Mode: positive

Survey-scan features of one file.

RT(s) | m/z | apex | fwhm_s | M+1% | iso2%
952 | 430.905 | 2.3e1 | 6 | - | -
952 | 667.695 | 2.0e1 | 6 | - | -
952 | 486.495 | 1.6e1 | 6 | - | -
952 | 458.463 | 1.4e1 | 3 | - | -
952 | 664.658 | 5.7e1 | 26 | - | -
952 | 141.975 | 5.6e1 | 5 | - | -
952 | 496.481 | 4.9e1 | 6 | 42 | -
952 | 494.468 | 4.3e1 | 3 | - | -
952 | 485.339 | 4.2e1 | 8 | 32 | -
952 | 657.614 | 2.6e1 | 4 | - | -
952 | 732.720 | 1.8e1 | 7 | - | -
952 | 469.448 | 1.3e1 | 4 | - | -
953 | 512.511 | 6.2e1 | 7 | - | -
953 | 583.585 | 3.4e1 | 6 | - | -
953 | 704.681 | 3.3e1 | 3 | - | -
953 | 443.331 | 2.2e1 | 6 | - | -
953 | 492.443 | 2.1e1 | 4 | - | -
953 | 516.446 | 1.8e1 | 9 | - | -
953 | 721.723 | 1.2e1 | 4 | - | -
953 | 593.580 | 6.1e1 | 6 | - | -
953 | 597.601 | 3.6e1 | 4 | - | -
953 | 506.458 | 3.2e1 | 8 | - | -
953 | 265.967 | 2.3e1 | 5 | - | -
953 | 498.890 | 1.2e1 | 5 | - | -
954 | 567.555 | 5.9e1 | 7 | - | -
954 | 338.341 | 5.1e1 | 3 | - | -
954 | 145.958 | 3.6e1 | 4 | - | -
954 | 584.595 | 3.5e1 | 4 | - | -
954 | 700.676 | 3.3e1 | 6 | - | -
954 | 561.505 | 3.2e1 | 8 | - | -
954 | 629.587 | 2.4e1 | 3 | - | -
954 | 726.680 | 1.7e1 | 10 | - | -
954 | 498.493 | 4.6e1 | 11 | - | -
954 | 688.665 | 4.0e1 | 4 | - | -
954 | 306.887 | 1.4e1 | 4 | - | -
955 | 494.456 | 4.1e1 | 6 | - | -
955 | 663.652 | 3.5e1 | 8 | - | -
955 | 712.682 | 2.5e1 | 4 | - | -
955 | 483.484 | 1.8e1 | 4 | - | -
955 | 466.427 | 1.5e1 | 3 | - | -
955 | 480.355 | 8.7e0 | 5 | - | -
955 | 635.631 | 4.1e1 | 4 | - | -
955 | 561.517 | 4.1e1 | 7 | - | -
955 | 692.682 | 3.4e1 | 9 | - | -
955 | 492.457 | 2.4e1 | 9 | - | -
955 | 514.527 | 2.1e1 | 3 | - | -
955 | 105.960 | 9.1e0 | 5 | - | -
956 | 638.645 | 6.1e1 | 10 | - | -
956 | 696.630 | 2.1e1 | 4 | - | -
956 | 185.113 | 1.1e1 | 3 | - | -
956 | 449.365 | 9.1e0 | 4 | - | -
956 | 596.603 | 6.5e1 | 9 | - | -
956 | 633.596 | 4.1e1 | 9 | - | -
956 | 637.636 | 3.6e1 | 4 | - | -
956 | 691.702 | 2.2e1 | 5 | - | -
956 | 619.435 | 9.5e0 | 4 | - | -
957 | 140.994 | 4.9e1 | 11 | - | -
957 | 694.687 | 3.2e1 | 3 | - | -
957 | 547.498 | 3.2e1 | 12 | - | -
957 | 698.644 | 2.5e1 | 6 | - | -
957 | 687.666 | 1.8e1 | 4 | - | -
957 | 441.317 | 5.8e1 | 7 | - | -
957 | 676.665 | 5.6e1 | 13 | - | -
957 | 563.525 | 5.5e1 | 7 | - | -
957 | 678.673 | 5.4e1 | 11 | - | -
957 | 658.620 | 5.1e1 | 14 | - | -
957 | 586.524 | 4.8e1 | 12 | - | -
957 | 384.329 | 3.2e1 | 5 | - | -
957 | 525.510 | 3.2e1 | 4 | - | -
957 | 675.661 | 2.9e1 | 4 | - | -
957 | 561.507 | 2.9e1 | 14 | - | -
957 | 145.954 | 2.5e1 | 4 | - | -
957 | 243.881 | 2.4e1 | 3 | - | -
957 | 566.878 | 1.2e1 | 4 | - | -
958 | 567.555 | 5.7e1 | 3 | - | -
958 | 686.642 | 4.3e1 | 4 | - | -
958 | 718.712 | 3.3e1 | 4 | - | -
958 | 716.698 | 2.6e1 | 3 | - | -
958 | 422.297 | 1.2e1 | 5 | - | -
958 | 518.460 | 3.2e1 | 11 | - | -
958 | 645.607 | 3.1e1 | 4 | - | -
958 | 265.958 | 2.8e1 | 5 | - | -
958 | 685.429 | 1.7e1 | 5 | - | -
959 | 621.609 | 4.7e1 | 9 | - | -
959 | 556.563 | 4.6e1 | 7 | - | -
959 | 541.549 | 4.2e1 | 5 | - | -
959 | 480.444 | 3.4e1 | 3 | - | -
959 | 511.492 | 3.1e1 | 5 | - | -
959 | 625.649 | 2.9e1 | 7 | - | -
959 | 509.478 | 2.7e1 | 6 | - | -
959 | 730.718 | 2.1e1 | 8 | - | -
959 | 708.718 | 2.1e1 | 7 | - | -
959 | 442.430 | 1.1e1 | 7 | - | -
959 | 650.653 | 6.5e1 | 5 | - | -
959 | 553.545 | 5.6e1 | 16 | - | -
959 | 146.980 | 3.9e1 | 29 | - | -
959 | 413.269 | 3.0e1 | 5 | - | -
959 | 265.962 | 2.7e1 | 7 | - | -
959 | 142.986 | 1.5e1 | 6 | - | -
960 | 560.508 | 6.4e1 | 7 | - | -
